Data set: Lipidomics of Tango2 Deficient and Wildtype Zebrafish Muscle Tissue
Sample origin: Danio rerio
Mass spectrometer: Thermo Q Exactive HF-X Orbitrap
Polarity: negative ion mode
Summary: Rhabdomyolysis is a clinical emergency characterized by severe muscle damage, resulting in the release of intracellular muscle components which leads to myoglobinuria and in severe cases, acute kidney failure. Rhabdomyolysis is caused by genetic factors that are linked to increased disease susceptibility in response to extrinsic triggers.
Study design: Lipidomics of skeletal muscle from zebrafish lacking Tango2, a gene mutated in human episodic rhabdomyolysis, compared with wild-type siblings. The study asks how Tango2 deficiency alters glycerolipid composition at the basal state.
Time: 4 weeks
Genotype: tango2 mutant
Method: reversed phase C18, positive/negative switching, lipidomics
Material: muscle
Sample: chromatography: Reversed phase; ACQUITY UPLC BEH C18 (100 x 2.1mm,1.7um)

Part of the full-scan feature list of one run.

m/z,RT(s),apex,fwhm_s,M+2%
964.5363,480,9.6e5,8,-
822.0867,480,6.1e5,9,-
463.2266,480,5.6e5,13,-
1023.4244,480,5.2e5,13,-
895.1359,480,5.0e5,39,-
231.0639,480,4.2e5,86,-
511.0386,480,3.1e5,9,-
264.9907,480,2.9e5,14,-
231.9319,482,2.3e6,31,-
930.5255,482,1.7e6,8,-
590.4474,482,1.7e6,9,-
593.5172,482,5.2e5,16,-
436.0271,482,4.6e5,8,-
878.0179,482,4.3e5,8,-
207.1389,482,4.3e5,44,-
793.4738,483,1.9e6,15,-
798.5685,483,1.0e6,16,-
1537.0161,483,8.3e5,7,-
913.5395,483,7.6e5,9,-
906.1908,483,5.2e5,25,-
367.0352,483,4.4e5,7,-
901.4861,484,2.2e6,17,-
834.5322,484,2.1e6,21,-
884.5080,484,2.0e6,17,-
604.4637,484,1.6e6,18,-
1019.4290,484,1.2e6,17,-
1760.0153,484,9.3e5,13,-
826.4673,484,7.4e5,7,-
586.4531,484,7.3e5,5,-
955.5380,484,6.5e5,5,-
431.0122,484,5.2e5,16,-
832.5734,485,1.5e6,17,-
968.4703,485,8.3e5,15,-
980.4278,485,7.8e5,17,-
837.0919,485,6.4e5,59,-
565.5214,485,6.2e5,8,-
747.5002,485,4.2e5,9,-
876.5418,487,2.5e6,7,-
826.5628,487,7.5e5,7,-
387.0251,487,3.0e5,8,-
566.4443,488,1.3e6,7,-
816.5231,488,1.0e6,5,-
325.1846,488,3.9e5,33,-
736.5883,490,5.1e5,23,-
521.0214,490,4.5e5,19,-
434.0264,490,3.8e5,12,-
1650.0805,491,2.6e6,8,71
767.4906,491,1.2e6,7,-
865.5221,491,4.5e5,11,-
248.9961,491,3.5e5,11,-
539.7877,491,3.2e5,13,-
1706.0470,492,2.2e6,13,72
940.5355,492,2.2e6,9,-
784.5184,492,1.5e6,9,-
1586.0284,492,1.3e6,11,-
1690.0631,492,1.1e6,5,66
1769.0923,492,6.9e5,7,-
986.5264,492,6.5e5,11,-
1718.0803,492,5.2e5,5,-
216.9829,492,4.6e5,17,-
748.4982,492,4.6e5,16,-
862.5195,494,3.2e6,9,-
889.5362,494,1.8e6,13,-
1676.0959,494,1.7e6,7,83
1059.4815,494,9.7e5,12,-
825.5942,494,9.4e5,9,-
1683.0552,494,7.7e5,8,-
1562.0292,494,7.6e5,8,-
451.0185,494,4.7e5,60,-
440.9973,494,4.2e5,12,-
864.5196,495,1.8e6,9,-
1618.0003,495,9.1e5,5,-
1624.0627,495,4.9e5,7,-
823.0760,495,4.0e5,17,-
736.4935,496,4.5e6,9,-
446.3776,496,4.0e6,8,-
616.4634,496,3.7e6,9,-
1613.0477,496,1.5e6,7,-
876.4837,496,1.3e6,12,-
780.5219,496,1.1e6,8,-
792.5214,496,1.1e6,7,-
860.5095,496,8.0e5,7,-
995.4290,496,7.7e5,7,-
846.0831,496,4.4e5,34,-
828.5784,498,3.2e6,9,13
852.5446,498,2.2e6,8,-
770.5018,498,1.4e6,9,-
710.4792,498,7.1e5,9,-
631.4652,498,7.0e5,7,-
602.4481,498,6.5e5,7,-
859.5929,498,4.7e5,13,-
362.2380,499,2.3e6,7,-
843.5055,499,2.2e6,9,-
854.5010,499,2.1e6,27,-
1039.6566,499,1.4e6,5,-
399.3485,499,6.1e5,21,-
746.4813,499,6.0e5,9,-
309.1744,499,5.5e5,11,-
804.4837,499,4.3e5,7,-
793.4809,500,2.0e6,16,-
